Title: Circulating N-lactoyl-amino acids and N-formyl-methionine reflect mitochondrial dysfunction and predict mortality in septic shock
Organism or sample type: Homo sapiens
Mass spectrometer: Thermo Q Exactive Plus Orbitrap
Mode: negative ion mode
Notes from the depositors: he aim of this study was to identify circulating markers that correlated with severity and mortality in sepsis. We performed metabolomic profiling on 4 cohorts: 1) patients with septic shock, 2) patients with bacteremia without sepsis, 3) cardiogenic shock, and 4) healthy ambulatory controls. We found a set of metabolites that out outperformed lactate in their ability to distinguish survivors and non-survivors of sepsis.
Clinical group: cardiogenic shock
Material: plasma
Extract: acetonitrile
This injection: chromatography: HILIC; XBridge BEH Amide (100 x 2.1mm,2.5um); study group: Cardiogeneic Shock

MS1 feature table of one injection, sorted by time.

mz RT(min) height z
169.002 5.54 3.5e5 -
175.012 5.54 3.4e5 -
437.938 5.54 3.2e5 -
191.007 5.54 2.8e5 -
609.962 5.54 2.7e5 -
675.903 5.54 2.6e5 -
326.940 5.54 2.6e5 -
170.033 5.54 2.4e5 -
508.975 5.54 2.3e5 -
513.983 5.54 2.3e5 -
538.925 5.54 2.3e5 -
612.972 5.54 2.1e5 -
92.048 5.54 2.1e5 -
410.998 5.54 2.1e5 -
718.848 5.54 2.1e5 -
144.007 5.54 2.1e5 -
172.002 5.54 2.1e5 -
370.078 5.54 2.0e5 -
244.994 5.54 1.8e5 -
535.915 5.54 1.8e5 -
416.006 5.54 1.8e5 -
190.025 5.54 1.7e5 -
424.917 5.54 1.6e5 -
158.982 5.54 1.6e5 -
484.938 5.54 1.6e5 -
680.914 5.54 1.5e5 -
442.946 5.54 1.5e5 -
313.021 5.54 1.5e5 -
421.907 5.54 1.4e5 -
884.762 5.54 1.4e5 -
89.038 5.54 1.4e5 -
323.930 5.54 1.4e5 -
119.045 5.54 1.4e5 -
419.017 5.54 1.3e5 -
240.952 5.54 1.3e5 -
260.065 5.54 1.3e5 -
620.870 5.54 1.3e5 -
816.825 5.54 1.2e5 -
439.936 5.54 1.1e5 -
159.055 5.54 9.6e4 -
617.860 5.54 9.1e4 -
720.847 5.54 9.0e4 -
680.889 5.54 8.4e4 -
341.959 5.54 8.2e4 -
367.966 5.54 8.1e4 -
435.905 5.54 7.7e4 -
481.929 5.54 7.3e4 -
353.163 5.54 7.1e4 -
840.753 5.54 7.0e4 -
546.824 5.54 6.6e4 -
490.915 5.54 6.3e4 -
375.009 5.54 6.2e4 -
489.873 5.54 5.1e4 -
156.980 5.56 3.8e5 -
147.017 5.56 2.4e5 -
88.044 5.56 2.3e5 -
344.969 5.56 1.9e5 -
219.052 5.56 1.3e5 -
241.984 5.56 1.2e5 -
486.955 5.56 7.9e4 -
258.964 5.56 7.7e4 -
314.931 5.56 7.2e4 -
255.102 5.56 4.3e4 -
254.832 5.56 4.0e4 -
508.886 5.58 5.4e5 1
141.974 5.58 4.0e5 -
266.055 5.58 3.4e5 -
260.076 5.58 3.1e5 -
263.095 5.58 2.8e5 -
423.994 5.58 1.5e5 -
326.016 5.58 1.4e5 -
219.038 5.58 1.3e5 -
329.035 5.58 1.2e5 -
122.960 5.58 9.3e4 -
313.936 5.58 6.1e4 -
168.078 5.60 6.6e5 -
274.124 5.60 3.0e5 -
492.855 5.60 2.0e5 -
296.919 5.60 8.6e4 -
205.083 5.60 8.3e4 -
222.048 5.60 8.0e4 -
394.896 5.60 6.2e4 -
157.058 5.61 4.6e5 -
201.125 5.61 4.5e5 -
311.099 5.61 2.1e5 -
139.994 5.61 1.6e5 -
150.023 5.61 1.2e5 -
394.859 5.61 1.2e5 -
214.023 5.61 1.0e5 -
106.059 5.61 6.4e4 -
267.091 5.61 5.6e4 -
283.265 5.61 5.4e4 -
271.114 5.63 7.3e5 -
179.038 5.63 6.6e5 -
268.104 5.63 4.9e5 -
277.134 5.63 4.5e5 -
105.019 5.63 3.4e5 -
271.071 5.63 1.9e5 -
314.005 5.63 1.7e5 -
286.060 5.63 1.7e5 -
411.983 5.63 1.4e5 -
265.075 5.63 1.2e5 -
144.067 5.63 9.7e4 -
114.028 5.63 8.9e4 -
215.015 5.63 6.5e4 -
244.059 5.63 5.7e4 -
118.005 5.63 3.6e4 -
318.096 5.65 5.5e5 -
327.153 5.65 4.4e5 -
75.009 5.65 3.8e5 -
155.046 5.65 2.8e5 -
279.156 5.65 1.6e5 -
296.979 5.65 1.4e5 -
394.956 5.65 1.4e5 -
199.013 5.65 1.4e5 -
256.086 5.65 1.2e5 -
296.883 5.65 1.1e5 -
448.847 5.65 1.1e5 -
97.965 5.65 7.3e4 -
425.130 5.65 6.8e4 -
200.981 5.65 6.1e4 -
163.061 5.65 6.0e4 -
201.000 5.65 5.8e4 -
206.104 5.65 4.9e4 -
145.062 5.65 4.4e4 -
222.099 5.65 4.1e4 -
122.036 5.65 3.6e4 -
156.007 5.67 8.0e5 -
199.002 5.67 6.5e5 -
174.017 5.67 5.9e5 -
218.007 5.67 5.4e5 -
252.893 5.67 4.5e5 -
94.981 5.67 4.4e5 -
182.970 5.67 4.3e5 -
129.019 5.67 3.1e5 -
203.104 5.67 3.0e5 -
191.020 5.67 2.9e5 -
212.161 5.67 2.8e5 -
350.870 5.67 2.3e5 -
119.048 5.67 2.2e5 -
253.984 5.67 2.1e5 -
303.131 5.67 2.1e5 -
197.034 5.67 1.9e5 -
196.926 5.67 1.8e5 -
147.030 5.67 1.8e5 -
193.035 5.67 1.7e5 -
95.986 5.67 1.7e5 -
280.947 5.67 1.6e5 -
155.012 5.67 1.1e5 -
336.914 5.67 1.1e5 -
254.891 5.67 9.9e4 -
72.970 5.67 8.9e4 -
352.868 5.67 7.2e4 -
432.816 5.67 6.6e4 -
111.009 5.67 6.3e4 -
223.138 5.67 6.2e4 -
126.020 5.67 3.8e4 -
117.019 5.69 6.7e5 -
73.030 5.69 6.2e5 -
105.019 5.69 5.7e5 -
225.029 5.69 4.3e5 -
116.960 5.69 4.2e5 -
236.861 5.69 3.7e5 -
160.949 5.69 2.4e5 -
334.838 5.69 1.6e5 -
72.993 5.69 1.4e5 -
99.046 5.69 1.3e5 -
132.030 5.69 8.4e4 -
238.860 5.69 7.1e4 -
150.056 5.69 6.2e4 -
171.139 5.69 5.8e4 -
257.063 5.71 3.1e5 -
103.004 5.71 2.5e5 -
221.053 5.71 1.0e5 -
278.986 5.73 8.0e5 -
196.983 5.73 6.2e5 -
118.041 5.73 4.8e5 -
336.971 5.73 3.4e5 -
172.002 5.73 2.7e5 -
116.024 5.73 2.7e5 -
254.054 5.73 2.5e5 -
114.019 5.73 2.4e5 -
282.057 5.75 6.9e5 -
442.993 5.75 5.3e5 -
364.061 5.75 5.0e5 -
590.968 5.75 4.4e5 -
524.996 5.75 4.3e5 -
446.064 5.75 4.3e5 -
322.995 5.75 3.7e5 -
508.965 5.75 3.3e5 -
650.054 5.77 5.6e5 -
648.047 5.77 4.3e5 -
672.971 5.77 3.9e5 -
754.975 5.77 3.9e5 -
360.027 5.77 3.1e5 -
171.028 5.77 2.7e5 -
174.038 5.77 2.3e5 -
252.047 5.77 1.8e5 -
362.034 5.77 1.7e5 -
337.060 5.77 1.6e5 -
